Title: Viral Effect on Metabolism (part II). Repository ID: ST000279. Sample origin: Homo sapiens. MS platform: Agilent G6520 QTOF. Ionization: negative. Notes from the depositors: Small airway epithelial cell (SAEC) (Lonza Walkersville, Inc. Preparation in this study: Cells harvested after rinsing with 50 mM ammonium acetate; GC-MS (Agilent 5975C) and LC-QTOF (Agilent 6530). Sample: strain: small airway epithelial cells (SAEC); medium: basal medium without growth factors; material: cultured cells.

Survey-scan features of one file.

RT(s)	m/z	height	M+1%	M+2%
1835	275.220	1.4e3	-	-
1836	390.253	1.3e3	-	-
1836	608.379	1.2e3	-	-
1837	263.042	2.4e3	-	-
1837	327.015	2.3e3	-	-
1837	444.972	2.0e3	-	-
1837	304.169	1.2e3	-	-
1837	463.283	1.1e3	-	-
1838	165.021	2.4e3	-	-
1838	316.063	1.1e3	-	-
1840	291.102	1.8e3	-	-
1840	195.036	1.4e3	-	-
1840	365.251	1.2e3	-	-
1840	459.307	1.2e3	-	-
1841	473.285	1.2e3	-	-
1843	174.957	2.1e3	-	-
1843	432.263	1.8e3	-	-
1843	544.965	1.7e3	-	-
1843	234.049	1.2e3	-	-
1843	297.150	1.1e3	-	-
1844	287.100	1.1e3	-	-
1845	352.036	1.9e3	-	-
1845	286.047	1.4e3	-	-
1845	276.050	1.3e3	-	-
1846	269.250	1.2e3	-	-
1846	261.126	1.1e3	-	-
1848	230.991	3.4e3	-	-
1848	334.145	1.2e3	-	-
1849	292.891	1.6e3	-	-
1849	210.924	1.5e3	-	-
1849	194.985	1.2e3	-	-
1851	461.290	1.4e3	-	-
1851	191.021	1.3e3	-	-
1852	262.075	1.8e3	-	-
1853	383.122	1.3e3	-	-
1854	194.938	1.8e3	-	-
1856	336.898	1.1e3	-	-
1857	186.975	1.5e3	-	-
1860	397.134	1.1e3	-	-
1860	117.001	1.1e3	-	-
1861	145.035	1.1e3	-	-
1862	448.263	1.4e3	-	-
1862	156.951	1.4e3	-	-
1863	248.052	1.7e3	-	-
1863	194.056	1.3e3	-	-
1864	344.991	1.6e3	-	-
1864	391.237	1.1e3	-	-
1865	263.039	2.6e3	-	-
1865	390.249	1.3e3	-	-
1866	115.076	1.3e3	-	-
1870	341.028	1.8e3	-	-
1870	176.984	1.4e3	-	-
1870	434.289	1.2e3	-	-
1870	459.310	1.1e3	-	-
1871	208.935	2.1e3	-	-
1872	397.135	1.2e3	-	-
1873	881.025	1.3e3	-	-
1874	494.969	1.6e3	-	-
1874	473.282	1.2e3	-	-
1874	383.119	1.2e3	-	-
1875	195.036	1.2e3	-	-
1876	459.305	1.4e3	-	-
1877	204.913	1.2e3	-	-
1878	318.149	1.3e3	-	-
1878	269.044	1.1e3	-	-
1879	275.106	2.7e3	-	-
1879	449.282	1.2e3	-	-
1880	271.025	2.3e3	23	-
1880	261.126	1.1e3	-	-
1881	263.042	2.6e3	-	-
1882	344.993	1.5e3	-	-
1882	366.052	1.3e3	-	-
1882	316.066	1.2e3	-	-
1884	276.048	1.2e3	-	-
1886	307.012	2.0e3	-	-
1886	261.059	1.4e3	-	-
1887	291.101	1.6e3	-	-
1888	271.022	2.0e3	-	-
1888	258.921	1.6e3	-	-
1888	365.256	1.5e3	-	-
1890	263.100	1.4e3	-	-
1891	293.177	1.2e3	-	-
1894	325.183	1.6e3	-	-
1895	276.049	1.4e3	-	-
1896	263.040	2.6e3	-	-
1896	165.020	1.9e3	-	-
1897	234.049	1.7e3	-	-
1897	156.950	1.4e3	-	-
1897	237.091	1.3e3	-	-
1898	210.923	1.2e3	-	-
1898	119.137	1.1e3	-	-
1899	269.042	1.1e3	-	-
1899	391.234	1.1e3	-	-
1900	248.050	1.8e3	-	-
1901	318.150	1.5e3	-	-
1901	352.090	1.3e3	-	-
1902	194.939	1.8e3	-	-
1903	307.012	2.0e3	-	-
1904	311.168	1.6e3	-	-
1905	383.123	1.1e3	-	-
1905	461.294	1.1e3	-	-
1905	269.046	1.1e3	-	-
1907	434.285	1.3e3	-	-
1908	271.023	2.1e3	-	-
1909	220.065	1.8e3	-	-
1909	291.101	1.7e3	-	-
1909	196.997	1.6e3	-	-
1909	194.985	1.3e3	-	-
1909	365.261	1.1e3	-	-
1911	480.970	1.4e3	-	-
1911	210.926	1.3e3	-	-
1914	345.088	1.7e3	-	-
1914	156.953	1.2e3	-	-
1916	263.097	1.4e3	-	-
1916	894.946	1.1e3	-	-
1917	174.958	1.8e3	-	-
1917	448.263	1.4e3	-	-
1918	352.088	1.2e3	-	-
1919	706.994	1.1e3	-	-
1920	318.148	1.4e3	-	-
1920	365.258	1.2e3	-	-
1921	196.994	1.4e3	-	-
1922	287.101	1.3e3	-	-
1923	269.044	1.4e3	-	-
1923	397.136	1.4e3	25	-
1927	263.041	2.6e3	-	-
1927	316.062	1.1e3	-	-
1928	269.247	1.5e3	-	-
1928	365.261	1.3e3	-	-
1929	183.008	1.2e3	-	-
1930	119.136	1.2e3	-	-
1931	383.120	1.2e3	34	-
1932	347.011	1.1e3	-	-
1933	254.022	1.1e3	-	-
1934	365.258	1.1e3	-	-
1934	369.099	1.1e3	-	-
1935	263.103	1.3e3	-	-
1936	237.088	1.2e3	-	-
1937	414.255	1.3e3	35	-
1938	345.089	1.8e3	-	-
1938	292.891	1.2e3	-	-
1941	461.290	1.2e3	-	-
1942	372.110	1.3e3	-	-
1942	459.309	1.2e3	-	-
1942	365.256	1.2e3	-	-
1942	261.125	1.1e3	-	-
1943	253.219	1.8e3	-	-
1944	230.990	3.7e3	-	-
1944	234.048	1.6e3	-	-
1944	344.990	1.5e3	-	-
1945	195.035	1.1e3	-	-
1946	287.099	1.4e3	-	-
1946	116.999	1.4e3	-	-
1947	210.924	1.4e3	-	-
1948	254.023	1.1e3	-	-
1949	255.027	2.4e3	-	-
1949	352.037	2.0e3	-	-
1951	176.930	1.1e3	-	-
1951	459.307	1.1e3	-	-
1952	271.020	1.6e3	-	-
1953	248.051	1.9e3	-	-
1955	248.054	1.8e3	-	-
1956	234.051	1.5e3	-	-
1961	196.997	1.5e3	-	-
1961	366.053	1.3e3	-	-
1961	530.965	1.2e3	-	-
1965	307.011	2.1e3	-	-
1965	132.012	1.2e3	-	-
1965	194.984	1.2e3	-	-
1965	289.118	1.2e3	-	-
1966	365.260	1.2e3	-	-
1966	194.987	1.1e3	-	-
1966	195.040	1.1e3	-	-
1968	287.100	1.3e3	-	-
1968	188.939	1.3e3	-	-
1968	397.134	1.1e3	-	-
1969	334.143	1.6e3	-	-
1971	194.056	1.5e3	-	-
1972	316.064	1.2e3	-	-
1973	271.024	1.8e3	-	-
1973	176.983	1.2e3	-	-
1975	263.103	1.3e3	-	-
1977	311.169	1.5e3	-	-
1977	432.265	1.2e3	-	-
1978	365.262	1.4e3	-	-
1980	156.949	1.2e3	-	-
1981	307.014	1.9e3	-	-
1982	230.991	3.2e3	-	-
1983	291.103	1.6e3	-	-
1983	352.856	1.1e3	-	-
1984	210.925	1.5e3	-	-
1984	194.985	1.3e3	-	-
1985	186.973	1.1e3	-	-
1986	196.994	1.1e3	-	-
1987	269.043	1.6e3	-	-
1988	291.098	1.8e3	-	-
1988	344.992	1.2e3	-	-
1989	286.047	1.3e3	-	-
1990	230.989	3.3e3	-	-
1991	327.016	2.0e3	-	-
1991	195.037	1.1e3	-	-
1993	129.092	1.1e3	-	-
1995	291.102	1.7e3	-	-
1995	196.997	1.2e3	-	-
1996	345.089	2.1e3	-	-
1996	156.950	1.2e3	-	-
1998	271.022	1.8e3	-	-
1998	269.248	1.3e3	-	-
1998	383.120	1.2e3	-	-
2000	432.263	1.5e3	-	-
2001	293.178	1.2e3	-	-
2003	325.184	1.4e3	-	-
2005	344.988	1.4e3	-	-
2005	286.046	1.2e3	-	-
2007	352.036	1.7e3	-	-
2008	230.993	3.0e3	-	-
2008	307.012	1.9e3	-	-
2008	244.986	1.1e3	-	-
2010	186.974	1.4e3	-	-
2011	263.041	2.8e3	-	-
2012	188.939	1.2e3	-	-
2013	250.035	1.1e3	-	-
2014	234.049	1.9e3	-	-
2016	255.027	2.6e3	-	-
2016	210.925	1.1e3	-	-
2017	397.136	1.1e3	-	-
2018	269.042	1.2e3	-	-
2019	271.021	1.5e3	-	-
2020	407.278	1.3e3	-	-
2020	276.048	1.2e3	-	-
2021	265.027	1.2e3	-	-
2024	269.248	1.4e3	-	-
2024	210.922	1.3e3	-	-
2024	344.995	1.1e3	-	-
2024	261.126	1.1e3	-	-
2026	366.052	1.2e3	-	-
2026	293.180	1.2e3	-	-
2027	271.020	1.8e3	-	-
2027	544.960	1.4e3	-	-
2027	286.048	1.1e3	-	-
2029	307.011	2.0e3	-	-
2029	262.077	1.5e3	-	-
2029	287.103	1.2e3	-	-
2029	186.974	1.2e3	-	-
2030	311.169	1.6e3	-	-
2032	156.953	1.1e3	-	-
2033	581.363	1.3e3	-	-
2034	263.040	2.3e3	-	-
2035	263.102	1.2e3	-	-
2036	262.073	1.7e3	-	-
2036	352.041	1.5e3	-	-
2036	316.063	1.1e3	-	-
2037	365.263	1.7e3	-	-
2038	287.099	1.1e3	-	-
2039	341.030	1.6e3	-	-
2040	293.178	1.2e3	-	-
2041	354.854	1.1e3	-	-
2041	289.121	1.1e3	-	-
2041	366.052	1.1e3	-	-
2044	255.029	2.0e3	-	-
2044	344.991	1.3e3	-	-
2045	461.293	1.1e3	-	-
2047	248.054	1.6e3	-	-
2049	448.262	1.3e3	-	-
2050	230.990	3.7e3	-	-
2051	307.015	1.8e3	-	-
2051	134.973	1.1e3	-	-
2052	325.181	1.4e3	-	-
2053	311.168	1.5e3	-	-
2059	156.951	1.1e3	-	-
2060	174.955	1.7e3	-	-
2060	194.058	1.3e3	-	-
2061	352.856	1.1e3	-	-
2064	196.996	1.5e3	-	-
2067	327.015	2.0e3	-	-
2068	432.260	1.2e3	-	-
2070	230.990	3.4e3	-	-
2071	274.054	3.2e3	-	-
2072	194.989	1.1e3	-	-
2073	341.028	1.6e3	-	-
2077	250.033	1.1e3	-	-
2077	423.098	1.1e3	-	-
2078	210.925	1.3e3	-	-
2078	265.026	1.2e3	-	-
2080	156.952	1.3e3	-	-
2082	287.096	1.2e3	-	-
2085	344.986	1.4e3	-	-
2087	174.957	1.6e3	-	-
2088	291.102	1.6e3	26	-
2089	344.991	1.6e3	-	-
2090	173.959	1.9e3	-	-
2090	271.022	1.6e3	-	-
2091	289.070	1.1e3	-	-
2095	271.018	1.7e3	-	-
